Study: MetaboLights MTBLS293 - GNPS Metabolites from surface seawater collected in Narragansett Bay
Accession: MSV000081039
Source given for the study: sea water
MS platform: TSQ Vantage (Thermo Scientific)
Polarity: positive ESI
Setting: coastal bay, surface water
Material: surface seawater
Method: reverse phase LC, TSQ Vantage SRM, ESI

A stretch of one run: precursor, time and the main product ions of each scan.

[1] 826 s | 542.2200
217.147|8
271.099|6
273.988|19
277.172|6
337.101|7
359.162|8
367.318|6
377.060|11
395.086|100
399.266|6
401.255|6
405.143|18
467.330|19
478.180|7
489.133|6
495.923|8
497.238|8
506.279|14
507.345|6
523.791|10
524.307|14
525.088|8

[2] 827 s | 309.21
111.122|2
116.926|7
127.049|4
137.161|3
171.190|7
217.030|9
219.264|5
219.901|5
223.739|4
233.118|12
235.172|5
237.281|5
250.118|5
253.093|11
254.079|4
263.077|7
267.980|3
271.120|3
273.294|31
291.064|100
292.121|6
309.210|7

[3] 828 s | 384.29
228.197|3
261.060|8
267.212|2
278.331|2
320.694|21
321.207|3
343.076|3
348.385|4
349.081|7
366.266|11
367.211|100
375.278|6

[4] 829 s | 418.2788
177.068|3
218.992|3
267.058|24
278.311|3
290.233|2
347.177|28
355.252|6
365.114|100
366.116|3
373.118|3
382.206|4
382.973|23
389.376|3
396.150|2
400.268|19
400.826|16
401.454|2

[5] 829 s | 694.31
221.241|3
253.308|10
263.292|3
281.161|11
298.846|14
316.268|64
326.320|8
353.976|6
375.728|33
376.247|100
377.279|5
402.948|2
416.116|5
469.479|6
481.394|11
524.446|3
584.240|54
602.182|11
672.200|9
676.683|13
677.202|5
685.385|7

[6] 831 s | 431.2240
124.127|4
140.031|17
140.923|5
217.151|6
218.197|6
242.997|63
244.031|14
261.085|100
262.063|6
291.271|27
292.080|5
317.052|7
343.101|9
377.725|4
381.163|10
385.215|6
387.123|6
394.908|16
395.774|5
398.223|4
412.065|8
413.077|25

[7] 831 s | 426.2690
129.019|3
215.022|4
216.050|5
269.004|6
391.319|9
392.195|23
409.022|46
410.082|100

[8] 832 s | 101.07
56.901|16
58.946|100
73.085|16
82.884|36

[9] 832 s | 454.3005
215.151|41
259.211|4
303.311|4
391.184|100
409.089|40
436.244|3

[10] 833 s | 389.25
166.955|5
173.166|14
183.146|5
205.218|9
215.029|8
220.120|5
263.194|5
273.221|17
275.150|5
279.017|14
301.075|13
306.854|6
331.243|100
342.895|9
353.003|30
371.086|99
371.670|18
379.455|5
380.270|6

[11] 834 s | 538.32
259.327|5
265.144|3
292.737|6
297.314|5
298.821|4
329.739|3
335.323|7
358.878|3
408.789|3
429.041|3
445.327|5
475.238|100
475.810|3
492.731|7
493.325|39
500.258|3
515.774|3
519.752|4
520.303|5
520.984|4
526.292|18
526.862|5

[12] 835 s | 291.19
108.987|4
149.176|5
163.013|5
189.046|5
197.193|23
207.112|9
210.946|5
213.193|4
215.237|4
217.239|5
226.927|8
229.107|7
230.979|14
233.139|48
245.055|9
247.766|4
249.164|5
255.078|23
259.007|8
263.083|4
267.184|4
273.022|100

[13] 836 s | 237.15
107.127|4
108.919|3
118.876|4
120.956|4
130.867|6
133.049|5
134.940|9
137.053|3
139.042|3
149.123|7
157.170|3
159.088|100
160.987|5
162.929|11
173.143|6
177.095|38
180.990|41
191.137|7
194.957|2
201.059|8
219.065|45
237.150|2

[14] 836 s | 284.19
95.006|2
108.874|3
134.063|5
135.078|10
149.923|3
190.104|6
191.009|3
191.862|2
201.169|4
206.169|2
211.248|2
220.871|12
224.820|3
235.115|4
239.183|81
243.027|7
249.206|21
252.307|3
263.078|3
265.258|2
266.152|100
266.955|12

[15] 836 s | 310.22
98.045|5
156.094|6
167.058|7
181.038|7
221.094|24
225.269|10
227.086|10
228.028|3
241.226|14
248.196|5
263.035|6
263.790|6
267.020|29
268.801|33
273.731|7
277.283|11
278.152|7
282.120|5
289.093|8
292.035|83
293.156|100
301.846|17

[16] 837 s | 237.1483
114.010|2
118.966|2
131.023|3
133.121|4
137.061|6
151.197|4
157.082|8
160.921|9
163.163|3
164.998|3
169.020|18
175.091|7
179.168|14
180.116|2
185.084|3
189.192|2
193.037|7
197.092|12
198.017|3
203.061|16
211.009|3
221.055|100

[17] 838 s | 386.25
154.172|9
184.996|9
187.174|12
203.999|13
209.221|9
215.249|9
247.213|15
258.258|11
294.115|12
305.114|21
308.947|11
323.131|52
332.979|35
340.188|27
341.027|10
347.652|14
350.197|13
351.028|86
354.177|10
368.030|100
369.077|36
370.061|16

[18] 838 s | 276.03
133.091|6
153.108|9
174.217|12
189.082|7
197.175|14
199.243|5
206.100|4
213.053|7
215.221|43
216.038|8
220.241|12
229.239|7
230.079|6
234.924|100
240.139|13
247.061|6
249.833|6
252.908|7
254.301|5
257.090|18
258.031|44
259.058|17

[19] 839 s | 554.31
215.109|21
245.104|2
303.249|2
431.229|8
479.372|4
494.307|2
504.251|2
508.698|3
516.755|8
519.317|63
536.140|2
537.213|100
545.738|4

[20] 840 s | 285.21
122.962|2
124.969|3
143.012|4
164.898|2
182.940|21
196.935|6
211.173|2
225.150|5
233.080|3
236.179|3
239.181|5
240.213|30
249.297|42
252.966|3
267.127|100
268.328|8

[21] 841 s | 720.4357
243.094|2
244.959|10
289.121|20
317.124|4
333.186|16
363.861|5
377.290|13
419.214|6
421.195|16
464.823|10
507.745|3
509.318|16
517.059|2
567.339|4
583.391|2
586.267|2
589.154|3
597.312|18
641.319|7
671.001|2
685.131|100
703.176|53

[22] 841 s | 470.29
215.141|11
435.206|51
453.192|100

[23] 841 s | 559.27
202.972|10
215.250|4
258.998|12
264.144|11
305.225|13
315.053|14
349.076|11
371.142|100
381.113|7
389.212|93
390.298|44
446.195|6
461.306|12
465.399|8
480.285|6
508.494|9
509.911|10
514.007|7
517.877|7
524.251|7
541.464|37
549.963|19

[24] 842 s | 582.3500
215.089|29
295.331|3
303.035|7
334.316|3
367.274|3
396.723|2
401.234|2
446.714|3
468.750|2
479.135|3
495.932|2
501.502|3
519.264|100
523.230|3
537.231|61
546.829|10
563.203|2
564.223|5
565.245|8

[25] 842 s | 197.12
94.941|7
106.851|3
132.980|3
135.045|36
136.989|3
155.929|3
160.974|15
179.023|100

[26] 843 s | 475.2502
219.258|4
261.025|4
273.301|3
287.115|100
288.192|4
305.183|65
306.167|5
331.058|7
360.876|8
367.282|3
379.185|13
392.698|7
405.014|3
415.117|3
429.306|14
431.388|4
437.153|4
439.082|6
457.172|30
459.131|4

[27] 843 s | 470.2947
215.076|11
216.179|2
435.193|33
436.250|13
453.096|100
454.158|29

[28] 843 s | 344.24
130.014|4
133.077|3
148.118|2
207.176|4
215.997|6
236.196|7
239.277|7
273.198|6
275.036|4
276.842|3
280.995|17
284.263|3
285.299|4
291.239|6
298.286|3
299.112|3
301.260|6
308.353|10
309.342|13
326.150|100
327.126|10
335.829|5

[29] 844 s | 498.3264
215.135|53
259.196|9
303.232|11
347.130|8
391.342|3
434.650|4
435.165|100
453.170|44

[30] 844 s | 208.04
110.079|4
125.995|8
129.997|6
144.951|3
148.121|5
149.039|30
150.039|3
150.890|6
165.119|4
166.890|100
176.151|5
178.107|20
180.097|8
185.024|19
186.905|20
189.130|11
189.936|24
190.798|18
192.229|6
193.217|5
196.159|33
199.139|11

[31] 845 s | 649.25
204.987|7
230.970|16
305.321|14
309.002|11
322.002|9
331.411|95
340.989|100
415.248|19
423.131|18
441.366|34
459.213|37
501.253|7
519.335|17
520.905|11
539.618|16
557.100|20
580.331|10
602.976|9
604.599|9
613.451|11
627.371|28
631.087|88

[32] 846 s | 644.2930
215.111|8
219.177|13
273.142|19
339.835|18
369.224|7
389.861|6
491.728|17
524.799|6
555.756|11
562.977|31
568.533|7
591.266|100
594.363|7
608.223|39
609.215|39
613.697|8
615.195|13
625.733|75
626.403|57
627.389|18
634.608|27
635.186|32

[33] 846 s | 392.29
148.923|100
150.033|41
167.002|16
168.165|5
247.184|3
279.031|14
279.886|27
307.848|5
350.180|4
357.089|2
374.215|17

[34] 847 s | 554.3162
177.137|5
395.167|3
403.417|3
469.062|5
476.431|3
495.166|3
496.885|3
509.159|6
519.152|12
520.454|27
537.211|65
538.162|100
539.395|2
545.659|5
546.689|16

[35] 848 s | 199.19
80.999|7
82.049|4
83.959|6
92.972|9
94.947|5
96.071|4
96.988|5
98.036|6
107.098|4
107.953|5
111.087|9
121.909|6
128.943|6
130.972|5
142.983|11
157.131|18
157.932|100
159.952|5
168.991|14
171.153|11
178.136|33
181.062|40

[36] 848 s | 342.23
169.198|4
172.225|3
205.198|2
209.095|20
211.227|4
218.130|7
229.130|7
236.743|4
253.248|11
271.269|33
278.936|11
283.978|4
289.206|45
297.021|12
301.761|2
306.965|100
314.168|2
324.010|16
324.828|16

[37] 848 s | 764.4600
245.063|7
287.031|8
288.941|27
331.235|10
333.176|41
377.302|7
421.121|35
463.484|6
465.464|10
508.863|6
547.180|7
553.468|10
564.494|9
597.127|19
617.903|7
628.503|7
641.280|8
674.234|8
728.342|18
729.177|100
746.600|43
747.292|52

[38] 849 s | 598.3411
215.104|10
347.297|5
457.242|3
475.393|4
501.300|2
524.761|2
537.088|3
561.913|3
563.175|100
577.868|3
580.083|6
581.084|62
589.574|3

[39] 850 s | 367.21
158.883|4
167.038|4
209.199|5
211.149|4
217.235|7
246.834|3
257.131|6
261.266|3
269.086|3
275.211|19
291.742|4
293.203|9
295.137|13
303.044|6
307.112|5
313.110|21
321.267|6
325.916|3
331.161|31
335.183|6
348.146|4
349.109|100

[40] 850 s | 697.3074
255.209|31
281.196|18
304.170|8
347.360|23
379.164|8
383.417|13
499.490|11
507.509|11
527.164|9
549.416|9
566.227|9
567.136|10
587.035|42
597.180|10
605.295|100
609.236|26
625.366|10
632.958|23
643.160|32
660.961|10
665.059|43
679.801|17

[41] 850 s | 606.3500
183.989|21
250.035|20
269.216|33
309.244|23
344.344|22
347.093|35
394.387|24
452.055|100
463.006|21
473.254|54
479.015|32
506.117|20
534.028|25
560.373|43
570.511|41
572.242|29
574.089|40
578.035|22
586.175|17
588.817|54
589.321|37
596.935|90

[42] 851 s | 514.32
215.063|22
303.123|4
347.242|6
391.270|5
435.322|4
479.166|91
497.138|100

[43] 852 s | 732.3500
303.334|15
386.332|10
444.141|5
599.863|6
655.469|17
686.053|4
696.226|12
697.270|100
704.297|14
711.908|13
714.080|27
714.994|22

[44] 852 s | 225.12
68.889|4
95.904|4
124.992|78
136.981|4
142.961|42
145.073|5
149.191|7
162.994|3
165.043|15
167.158|10
168.939|4
175.067|8
179.037|7
180.034|5
183.090|15
183.841|15
189.236|8
195.975|5
203.188|3
204.083|31
207.013|100
209.241|9

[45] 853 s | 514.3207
215.203|11
216.189|7
304.119|2
348.264|2
435.907|3
479.283|7
480.268|70
497.016|7
497.602|5
498.186|100

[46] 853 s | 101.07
58.987|29
59.888|100
73.073|10

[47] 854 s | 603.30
335.169|3
347.169|3
375.069|3
389.298|9
415.223|100
416.323|10
419.020|5
433.194|30
434.339|4
440.294|5
493.604|4
501.055|2
515.203|10
543.375|4
544.961|5
559.143|7
565.018|4
567.502|4
582.884|10
585.699|2
586.418|12
594.138|4

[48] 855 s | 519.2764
248.862|2
287.163|2
305.206|7
331.146|62
332.330|10
335.009|3
349.194|22
350.237|4
431.315|3
433.281|1
475.534|2
501.336|5
519.269|100

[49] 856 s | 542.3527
215.110|28
259.236|4
303.204|15
347.084|16
357.068|2
358.079|3
391.174|13
395.101|5
413.279|3
435.227|4
479.180|100
497.169|32

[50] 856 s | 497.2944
215.042|19
303.160|4
347.330|6
391.131|11
435.457|2
479.174|100

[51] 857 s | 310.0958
121.134|3
131.110|4
176.160|4
181.093|5
202.813|5
215.156|13
216.070|5
218.060|4
228.129|7
251.015|3
258.024|6
263.863|100
265.069|13
268.018|4
268.721|31
269.300|6
273.159|5
282.236|6
291.296|11
292.092|13
293.168|7
301.124|8

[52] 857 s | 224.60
93.080|3
100.032|3
164.941|38
167.111|14
168.127|13
175.061|3
176.868|4
177.954|17
179.092|4
179.897|5
181.006|3
182.938|45
183.998|6
193.111|3
194.127|3
195.124|40
196.238|5
203.957|100
206.066|28
207.050|30
209.027|4
212.758|10

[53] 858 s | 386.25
159.013|11
186.217|14
226.006|10
250.288|11
260.915|13
263.222|14
273.182|17
277.321|14
297.030|48
300.118|10
315.074|18
323.072|48
332.652|47
333.301|33
339.116|9
342.956|13
345.169|29
350.254|28
351.060|26
358.249|11
368.176|100
369.074|32

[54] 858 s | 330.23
117.872|10
130.926|14
135.011|10
165.041|11
170.972|9
185.067|12
209.128|12
223.178|10
224.050|12
225.078|25
245.234|40
263.201|100
267.116|11
270.221|70
280.991|14
285.052|37
293.748|31
294.890|52
298.254|11
300.298|11
312.184|100
312.840|69

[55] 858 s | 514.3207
202.947|3
215.034|4
217.197|2
345.418|2
356.174|2
365.109|3
379.412|4
432.249|3
437.138|3
455.471|3
472.511|7
480.168|6
481.215|50
485.583|2
498.066|12
499.111|100
506.878|12
507.387|6

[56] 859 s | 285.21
108.956|17
127.042|75
141.043|4
156.090|3
158.934|8
198.131|4
225.199|2
238.995|8
240.036|9
243.219|2
244.868|2
247.158|2
248.983|9
255.168|5
257.131|12
267.076|100
268.030|3
268.817|4

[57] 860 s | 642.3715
215.074|22
365.167|2
391.423|4
413.407|2
431.392|6
508.389|3
519.206|9
563.038|2
563.591|2
607.194|100
611.526|2
624.455|4
625.138|60

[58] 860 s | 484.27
215.121|68
375.135|7
391.355|12
421.025|100
441.407|2
443.343|5
449.065|3
466.571|6
467.198|35
475.344|2

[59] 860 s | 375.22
212.164|3
223.122|12
245.022|3
247.083|11
263.166|3
267.705|5
277.013|4
282.350|6
289.734|2
293.201|11
297.206|3
311.157|8
312.249|5
319.099|4
329.166|4
330.240|3
334.034|3
339.102|5
356.344|4
357.213|100
358.246|3
366.698|3

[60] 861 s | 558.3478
215.095|19
259.306|3
303.303|3
347.200|7
391.252|5
435.188|7
479.346|4
522.586|5
523.228|100
541.102|82
